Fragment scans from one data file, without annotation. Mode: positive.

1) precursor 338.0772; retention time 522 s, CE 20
297.051 (100)
162.007 (27)
315.061 (25)
194.079 (14)
143.997 (13)
84.959 (13)
315.885 (12)
279.040 (11)
163.002 (7)
163.039 (7)
297.875 (5)
298.054 (4)

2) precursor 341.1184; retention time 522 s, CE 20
341.118 (100)
297.155 (3)
103.039 (1)
276.954 (1)
294.965 (1)
133.086 (1)
89.060 (1)
177.112 (1)
251.149 (1)

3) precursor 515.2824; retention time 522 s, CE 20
515.282 (100)
246.156 (11)
475.237 (3)
353.127 (2)
344.156 (2)
493.247 (1)
335.117 (1)
444.245 (1)
381.122 (1)
363.111 (1)
497.271 (1)

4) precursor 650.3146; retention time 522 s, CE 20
650.314 (100)
390.162 (61)
461.239 (53)
319.125 (40)
261.160 (27)
332.197 (27)
201.087 (20)
518.261 (18)
301.114 (16)
190.082 (15)
258.108 (14)
433.244 (12)
575.282 (12)
233.165 (9)
133.061 (8)
372.151 (7)
462.242 (7)
632.304 (7)
490.265 (6)
391.165 (6)
120.081 (5)
547.287 (5)
314.171 (4)
315.130 (4)
443.228 (4)
348.155 (3)
503.245 (3)
500.250 (3)
519.264 (3)
405.177 (3)
557.271 (3)

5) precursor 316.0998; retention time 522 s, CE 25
316.099 (100)
195.088 (20)
232.928 (9)
264.932 (7)
84.960 (6)
293.036 (6)
250.939 (6)
297.051 (5)
282.942 (4)
248.901 (4)
220.906 (4)
271.012 (4)
252.018 (3)
238.916 (3)
294.027 (3)
177.007 (3)
298.089 (3)
266.911 (3)
257.063 (3)
270.028 (3)
102.970 (2)
89.060 (2)
158.996 (2)
214.917 (2)
196.091 (2)
187.112 (2)
275.025 (2)
210.921 (1)
192.911 (1)
269.056 (1)
221.914 (1)
155.070 (1)
275.073 (1)
204.933 (1)
194.081 (1)
298.054 (1)

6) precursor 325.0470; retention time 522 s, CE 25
194.080 (100)
284.020 (5)
266.010 (4)
195.084 (4)

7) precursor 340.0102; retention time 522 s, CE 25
194.080 (100)
195.083 (5)

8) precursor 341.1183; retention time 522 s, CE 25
341.118 (100)
103.039 (2)
239.087 (1)
89.060 (1)
294.965 (1)
133.086 (1)
276.954 (1)
301.125 (1)
131.070 (1)

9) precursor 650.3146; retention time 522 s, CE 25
261.160 (100)
332.197 (67)
201.087 (64)
390.162 (61)
233.165 (54)
190.082 (53)
319.125 (41)
133.061 (33)
461.239 (33)
258.108 (31)
301.114 (30)
120.081 (27)
433.244 (21)
650.313 (19)
372.151 (17)
315.130 (11)
86.096 (10)
314.171 (10)
518.260 (8)
490.266 (8)
173.092 (8)
115.050 (7)
262.163 (7)
185.128 (7)
348.155 (7)
333.200 (6)
283.103 (6)
187.071 (5)
391.164 (5)
462.242 (5)
405.177 (5)
575.282 (5)
547.287 (4)
632.304 (4)
503.246 (4)
226.082 (4)

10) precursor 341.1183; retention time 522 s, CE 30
341.118 (100)
239.087 (3)
301.126 (3)
103.039 (2)
89.060 (1)
85.029 (1)
222.944 (1)
204.933 (1)
133.086 (1)
276.954 (1)
60.044 (1)
298.274 (1)
87.044 (1)
134.027 (1)

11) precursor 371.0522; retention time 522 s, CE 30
194.080 (100)
176.972 (6)
121.028 (5)

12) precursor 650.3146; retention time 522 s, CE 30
261.160 (100)
233.165 (79)
201.087 (56)
190.082 (44)
120.081 (44)
332.197 (39)
133.061 (38)
258.108 (23)
86.096 (20)
173.092 (18)
301.114 (17)
115.050 (17)
390.162 (14)
319.125 (12)
185.128 (10)
372.151 (9)
262.163 (8)
198.087 (7)
314.170 (7)
315.130 (7)
187.071 (6)
433.245 (6)
329.109 (5)
169.061 (5)
234.169 (5)
283.103 (5)
461.239 (5)

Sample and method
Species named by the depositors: Homo sapiens
Data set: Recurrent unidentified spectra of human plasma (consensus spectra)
